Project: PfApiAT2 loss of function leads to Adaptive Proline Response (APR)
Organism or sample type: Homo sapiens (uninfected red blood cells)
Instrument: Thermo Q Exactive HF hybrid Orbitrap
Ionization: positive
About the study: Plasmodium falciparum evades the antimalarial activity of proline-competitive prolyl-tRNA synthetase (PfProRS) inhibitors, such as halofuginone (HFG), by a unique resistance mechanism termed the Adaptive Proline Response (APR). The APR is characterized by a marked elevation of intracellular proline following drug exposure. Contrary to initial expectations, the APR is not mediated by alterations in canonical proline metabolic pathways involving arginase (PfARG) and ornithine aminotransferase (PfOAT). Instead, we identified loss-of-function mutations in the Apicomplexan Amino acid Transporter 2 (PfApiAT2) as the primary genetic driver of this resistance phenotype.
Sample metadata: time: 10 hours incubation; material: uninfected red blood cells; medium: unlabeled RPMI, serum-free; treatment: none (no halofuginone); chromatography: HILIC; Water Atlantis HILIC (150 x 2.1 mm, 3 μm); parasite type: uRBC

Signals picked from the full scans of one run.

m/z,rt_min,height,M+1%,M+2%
283.174,5.27,5.2e5,-,-
505.389,5.29,3.2e5,58,-
124.087,5.30,1.3e6,-,-
118.065,5.30,7.7e5,-,-
165.113,5.31,9.9e5,-,-
231.143,5.35,2.6e5,-,-
214.081,5.36,3.1e5,-,-
124.087,5.37,1.4e6,-,-
108.081,5.37,1.2e6,-,-
159.969,5.37,3.3e5,-,-
230.103,5.38,2.2e5,16,-
550.628,5.39,3.5e5,54,7
721.229,5.41,6.6e5,47,11
675.223,5.41,2.3e5,33,-
86.283,5.42,2.2e5,-,-
760.582,5.42,2.5e5,-,-
118.065,5.43,6.3e5,-,-
86.283,5.43,2.7e5,-,-
83.392,5.43,2.6e5,-,-
774.541,5.44,2.4e6,51,-
83.727,5.44,2.8e5,-,-
772.524,5.44,2.2e5,50,-
335.313,5.45,7.0e5,-,-
124.087,5.45,8.4e5,-,-
86.731,5.45,2.3e5,-,-
83.615,5.46,3.7e5,-,-
484.281,5.46,3.2e5,27,-
83.616,5.47,1.1e6,-,-
118.065,5.47,6.5e5,-,-
83.728,5.47,4.9e5,-,-
83.392,5.47,4.6e5,-,-
86.507,5.47,2.6e5,-,-
86.731,5.47,2.5e5,-,-
788.520,5.47,9.5e5,53,-
766.570,5.47,3.4e5,49,-
764.555,5.47,2.3e5,51,-
738.541,5.48,6.5e5,51,-
80.501,5.48,3.6e5,-,-
790.535,5.48,1.9e6,54,-
85.169,5.49,2.4e5,-,-
118.065,5.49,6.0e5,-,-
792.551,5.50,1.8e6,50,-
722.510,5.50,7.5e5,46,-
794.567,5.50,1.9e6,45,-
163.132,5.50,1.0e6,-,-
138.055,5.50,6.5e5,-,-
796.582,5.51,1.1e6,55,15
85.170,5.51,4.0e5,-,-
85.505,5.51,2.2e5,-,-
85.393,5.52,4.9e5,-,-
84.946,5.52,3.2e5,-,-
782.599,5.53,9.6e5,44,17
138.055,5.53,8.1e5,-,-
82.277,5.53,3.2e5,-,-
728.557,5.53,1.3e6,49,-
755.574,5.53,1.0e6,29,-
82.278,5.53,6.3e5,-,-
730.572,5.53,1.3e6,45,11
163.132,5.53,1.1e6,-,-
124.087,5.53,9.9e5,-,-
762.503,5.53,3.2e5,56,-
82.390,5.53,3.2e5,-,-
82.279,5.54,8.0e5,-,-
599.502,5.54,3.4e5,40,-
144.065,5.55,2.2e5,-,-
726.539,5.56,2.1e6,47,-
738.505,5.56,1.3e6,53,-
124.087,5.56,1.2e6,-,-
771.566,5.56,4.4e5,-,-
772.580,5.56,2.4e5,45,16
186.076,5.56,1.1e6,-,-
136.061,5.56,7.3e5,-,-
138.055,5.57,1.1e6,8,-
700.525,5.57,1.1e6,42,-
326.377,5.57,2.7e5,-,-
204.086,5.57,1.9e6,-,-
82.503,5.57,5.7e5,-,-
168.065,5.57,4.3e5,-,-
82.727,5.57,3.0e5,-,-
82.614,5.57,2.3e5,-,-
601.518,5.58,2.4e5,52,-
82.501,5.58,2.3e5,-,-
79.835,5.58,5.0e5,-,-
732.551,5.59,2.8e5,61,-
79.612,5.60,4.5e5,-,-
79.835,5.60,3.3e5,-,-
730.536,5.60,2.2e5,55,-
334.331,5.60,6.4e5,-,-
79.948,5.60,3.5e5,-,-
79.724,5.60,2.3e5,-,-
79.836,5.61,9.1e5,-,-
577.518,5.61,6.5e5,47,-
760.582,5.61,4.8e5,52,-
104.107,5.61,3.1e5,-,-
549.415,5.61,2.2e5,-,-
335.296,5.61,2.7e5,-,-
79.612,5.62,6.7e5,-,-
575.502,5.62,4.0e5,45,-
344.227,5.62,3.9e5,22,-
298.346,5.62,3.1e5,27,-
79.724,5.62,2.7e5,-,-
714.505,5.62,1.4e6,40,-
360.361,5.62,1.1e6,27,-
242.284,5.62,8.9e5,-,-
704.520,5.63,2.6e5,41,-
83.576,5.64,4.2e5,-,-
704.556,5.64,4.0e5,-,-
756.514,5.64,3.0e5,44,-
690.505,5.65,1.6e6,37,-
688.489,5.65,4.4e5,44,-
772.510,5.65,2.9e5,-,-
758.530,5.65,2.5e5,69,-
692.520,5.66,7.4e5,46,9
627.533,5.66,5.5e5,47,-
90.281,5.66,3.8e5,-,-
614.179,5.66,3.7e5,-,-
732.515,5.66,2.5e5,-,-
186.210,5.66,5.9e5,-,-
730.500,5.66,2.7e5,52,-
760.583,5.67,4.5e5,35,-
118.065,5.67,6.7e5,-,-
798.526,5.67,2.6e5,45,-
754.535,5.68,3.0e5,49,-
746.495,5.68,2.6e5,52,-
256.299,5.69,2.7e5,-,-
784.510,5.69,2.7e5,-,-
617.178,5.69,2.5e6,-,-
362.341,5.69,4.2e5,31,-
678.175,5.69,2.6e5,-,-
359.305,5.69,2.3e5,37,-
774.524,5.70,2.5e5,56,-
270.315,5.70,9.8e5,-,-
349.292,5.70,3.1e5,-,-
214.085,5.71,6.3e5,-,-
222.097,5.71,3.0e5,-,-
87.055,5.71,2.2e5,-,-
788.541,5.72,2.0e6,51,-
721.229,5.72,4.6e5,-,-
786.524,5.72,2.8e5,-,-
271.318,5.72,2.2e5,-,-
187.219,5.73,6.8e5,-,-
83.576,5.73,5.3e5,-,-
571.428,5.74,4.2e5,90,-
214.100,5.74,2.4e5,-,-
186.228,5.74,1.1e6,-,-
203.219,5.74,8.0e5,-,-
126.055,5.74,6.5e5,-,-
335.094,5.74,2.7e5,-,-
186.230,5.74,1.5e6,-,-
374.362,5.75,2.8e5,-,-
337.320,5.76,4.3e5,-,-
186.207,5.76,3.7e5,-,-
214.079,5.76,3.0e5,-,-
160.022,5.76,2.9e5,-,-
186.213,5.76,2.2e6,8,-
263.073,5.76,3.3e5,-,-
621.414,5.77,3.1e5,-,-
300.289,5.77,2.5e6,20,-
791.559,5.77,3.0e5,-,-
130.159,5.78,2.7e6,-,-
369.427,5.78,1.1e6,16,-
350.304,5.78,6.0e5,-,-
244.079,5.78,1.1e6,-,-
284.318,5.78,3.3e5,-,-
217.107,5.78,2.4e5,-,-
348.289,5.79,1.2e6,-,-
187.219,5.79,9.4e5,15,-
118.065,5.79,8.2e5,-,-
186.512,5.79,2.4e5,-,-
185.934,5.79,2.3e5,-,-
100.112,5.79,2.2e5,-,-
214.099,5.79,2.2e5,-,-
86.096,5.80,4.2e5,-,-
407.412,5.80,2.7e6,30,27
124.087,5.80,2.3e6,-,-
102.128,5.80,1.1e6,-,-
286.310,5.80,4.0e5,-,-
697.209,5.80,3.7e5,44,-
711.200,5.80,2.8e5,-,-
651.144,5.80,2.6e5,-,-
760.583,5.81,4.2e5,61,-
159.030,5.81,3.9e5,-,-
83.060,5.82,3.4e5,-,-
124.087,5.82,2.5e6,-,-
340.393,5.82,9.7e5,29,-
326.377,5.83,7.2e5,29,-
144.982,5.84,1.4e6,-,-
244.263,5.84,6.9e5,-,-
316.320,5.85,2.4e6,20,-
330.299,5.85,6.3e5,-,-
182.985,5.85,6.9e5,-,-
107.070,5.86,3.1e5,-,-
403.425,5.86,2.3e5,-,-
312.362,5.86,8.5e5,22,-
118.065,5.86,8.0e5,-,-
242.284,5.86,5.9e5,16,-
593.441,5.86,5.9e5,27,-
245.185,5.86,2.2e5,-,-
249.184,5.86,2.2e5,-,-
104.107,5.87,4.8e5,-,-
697.209,5.87,3.5e5,-,-
87.055,5.87,3.3e5,-,-
214.099,5.87,2.6e5,-,-
330.336,5.87,4.5e5,25,-
200.237,5.88,1.8e6,16,-
298.346,5.88,5.0e5,23,-
593.943,5.89,3.5e5,-,-
284.318,5.90,2.6e5,-,-
198.128,5.90,7.2e5,-,-
141.958,5.91,9.8e5,-,-
388.253,5.91,6.7e5,18,-
86.095,5.91,3.4e5,-,-
159.969,5.91,2.8e5,-,-
430.388,5.91,6.5e5,-,-
407.412,5.91,2.5e6,32,36
402.393,5.92,3.8e5,-,-
187.218,5.92,9.1e5,-,-
621.415,5.92,3.8e5,-,-
185.934,5.92,2.6e5,-,-
393.208,5.92,2.3e5,-,-
608.391,5.92,2.3e5,39,-
86.096,5.93,4.6e5,-,-
592.396,5.93,2.4e5,-,-
188.228,5.93,2.1e6,5,-
402.357,5.94,5.7e5,-,-
186.512,5.94,2.7e5,-,-
124.087,5.94,2.8e6,-,-
146.081,5.94,3.4e5,-,-
186.228,5.95,2.0e6,-,-
121.966,5.95,8.7e5,-,-
103.956,5.95,7.7e5,-,-
123.964,5.95,3.7e5,-,-
353.935,5.95,3.3e5,-,-
105.954,5.97,4.4e5,-,-
231.170,5.97,2.6e5,-,-
130.154,5.97,2.3e5,-,-
558.318,5.98,9.6e5,29,-
284.346,5.98,3.2e5,-,-
80.948,5.98,2.5e5,-,-
284.314,5.99,2.8e5,-,-
125.090,5.99,2.6e5,-,-
217.154,5.99,1.3e6,13,-
556.303,5.99,5.0e5,35,-
367.237,5.99,4.1e5,24,-
554.286,5.99,3.3e5,43,-
564.365,5.99,2.7e5,-,-
215.088,5.99,2.5e5,-,-
214.081,5.99,2.3e5,-,-
102.128,6.00,1.3e6,-,-
615.453,6.00,4.2e5,72,-
530.287,6.01,2.2e6,33,5
552.269,6.01,2.9e5,27,-
231.143,6.02,3.3e5,-,-
256.299,6.02,8.6e5,24,-
200.200,6.02,5.7e5,12,-
274.273,6.02,4.3e5,-,-
182.190,6.02,3.2e5,23,-
508.302,6.03,5.3e5,27,-
187.219,6.03,4.2e5,-,-
111.055,6.04,2.2e5,-,-
214.100,6.05,2.7e5,-,-
353.221,6.06,4.4e5,25,-
218.211,6.07,3.1e5,-,-
246.094,6.07,2.4e5,-,-
230.140,6.07,2.0e6,-,-
509.290,6.07,3.3e5,-,-
601.438,6.07,2.8e5,52,-
565.352,6.08,2.7e5,-,-
157.170,6.08,2.6e5,-,-
224.112,6.08,4.0e5,-,-
214.078,6.09,3.1e5,-,-
130.155,6.09,1.1e6,-,-
187.219,6.09,4.3e5,-,-
102.128,6.10,1.7e6,-,-
203.139,6.10,1.3e6,-,-
167.154,6.10,2.7e5,-,-
229.266,6.10,2.2e5,-,-
103.956,6.11,5.2e5,-,-
295.287,6.11,2.7e5,-,-
103.956,6.12,6.9e5,-,-
277.089,6.12,6.3e5,-,-
637.467,6.12,3.9e5,62,-
105.954,6.13,4.2e5,-,-
412.984,6.13,2.3e5,-,-
266.211,6.13,2.5e5,-,-
552.329,6.13,2.3e5,-,-
121.966,6.14,9.5e5,-,-
123.964,6.14,5.1e5,-,-
353.935,6.14,3.4e5,-,-
407.412,6.15,1.0e6,-,-
186.213,6.16,8.7e5,-,-
101.071,6.16,1.1e6,-,-
298.310,6.16,8.8e5,22,-
187.144,6.16,3.8e5,-,-
105.954,6.16,2.9e5,-,-
432.279,6.17,5.6e5,-,-
409.409,6.18,4.0e5,-,-
408.415,6.18,3.6e5,-,-
104.107,6.18,3.1e5,-,-
187.218,6.19,3.4e5,-,-
108.011,6.19,2.9e5,-,-
369.383,6.20,2.7e6,24,3
148.004,6.20,1.0e6,-,-
530.324,6.20,2.1e6,32,6
163.133,6.20,1.4e6,-,-
169.986,6.20,8.3e5,-,-
186.214,6.20,7.9e5,-,-
624.349,6.20,2.2e5,-,-
147.076,6.21,1.3e6,-,-
466.328,6.21,4.5e5,25,-
300.325,6.21,3.7e5,-,-
272.258,6.21,2.8e5,-,-
128.018,6.22,6.0e5,-,-
127.025,6.22,3.0e5,-,-
101.071,6.23,9.4e5,-,-
526.292,6.23,7.4e5,31,-
107.070,6.23,3.0e5,-,-
528.308,6.24,8.6e5,34,-
83.060,6.24,7.7e5,-,-
186.214,6.24,6.4e5,-,-
659.480,6.24,3.0e5,-,-
187.219,6.25,3.1e5,-,-
282.206,6.25,4.0e5,20,-
524.274,6.25,4.6e5,31,-
659.982,6.25,2.6e5,-,-
102.128,6.26,2.2e6,8,-
144.982,6.27,2.2e6,-,-
83.060,6.27,9.7e5,-,-
139.123,6.27,3.3e5,-,-
341.352,6.27,3.3e5,26,-
480.308,6.28,1.0e6,30,-
83.060,6.28,1.1e6,-,-
438.297,6.28,2.2e5,26,-
102.128,6.30,2.5e6,-,-
144.138,6.30,3.4e5,13,-
83.060,6.30,1.1e6,-,-
101.071,6.30,9.3e5,-,-
140.143,6.31,5.6e5,-,-
187.219,6.31,2.8e5,-,-
141.958,6.32,7.0e5,-,-
159.969,6.32,2.6e5,-,-
163.133,6.32,1.3e6,12,-
75.100,6.32,6.8e5,-,-
482.323,6.33,2.4e6,25,5
101.071,6.33,1.1e6,-,-
118.065,6.33,7.0e5,-,-
83.060,6.33,1.3e6,-,-
504.306,6.33,2.8e5,27,-
100.112,6.34,3.6e5,-,-
145.170,6.34,2.4e5,-,-
540.498,6.34,3.4e5,39,-
75.100,6.36,7.7e5,-,-
146.154,6.36,8.8e5,-,-
681.492,6.36,2.7e5,73,-
163.133,6.37,1.4e6,-,-
165.113,6.37,1.2e6,10,-
108.081,6.37,1.0e6,9,-
230.247,6.37,2.3e5,-,-
252.195,6.37,5.6e5,21,-
187.219,6.37,2.9e5,-,-
538.482,6.38,2.5e5,-,-
101.071,6.38,1.1e6,-,-
478.292,6.38,3.9e5,22,-
214.079,6.38,2.7e5,-,-
201.138,6.39,5.2e5,-,-
139.123,6.39,5.0e5,-,-
83.060,6.40,1.5e6,-,-
454.292,6.40,1.2e6,24,-
159.030,6.40,3.6e5,8,-
118.086,6.40,3.2e5,-,-
183.024,6.40,8.2e5,-,-
139.123,6.41,7.0e5,-,-
208.119,6.41,4.4e5,11,-
102.055,6.41,2.3e5,-,-
101.071,6.42,1.4e6,-,-
186.213,6.43,5.8e5,-,-
282.206,6.43,4.9e5,17,-
476.306,6.43,4.2e5,25,-
111.092,6.43,2.7e5,-,-
104.107,6.44,3.7e5,-,-
80.948,6.44,2.5e5,-,-
310.035,6.44,2.4e5,-,-
139.123,6.44,7.4e5,-,-
101.071,6.45,1.6e6,-,-
83.060,6.45,1.5e6,6,-
138.091,6.45,2.2e5,11,-
181.025,6.46,1.9e6,-,-
165.113,6.46,1.1e6,-,-
369.084,6.46,4.5e5,-,-
171.185,6.46,3.5e5,-,-
143.154,6.46,3.8e5,-,-
187.219,6.46,2.6e5,-,-
83.060,6.46,1.6e6,-,-
285.289,6.46,5.4e5,16,-
385.378,6.47,3.9e5,27,-
186.213,6.47,5.8e5,-,-
146.165,6.49,5.8e5,9,-
146.154,6.49,7.3e5,-,-
116.107,6.49,3.2e5,-,-
101.071,6.50,2.0e6,-,-
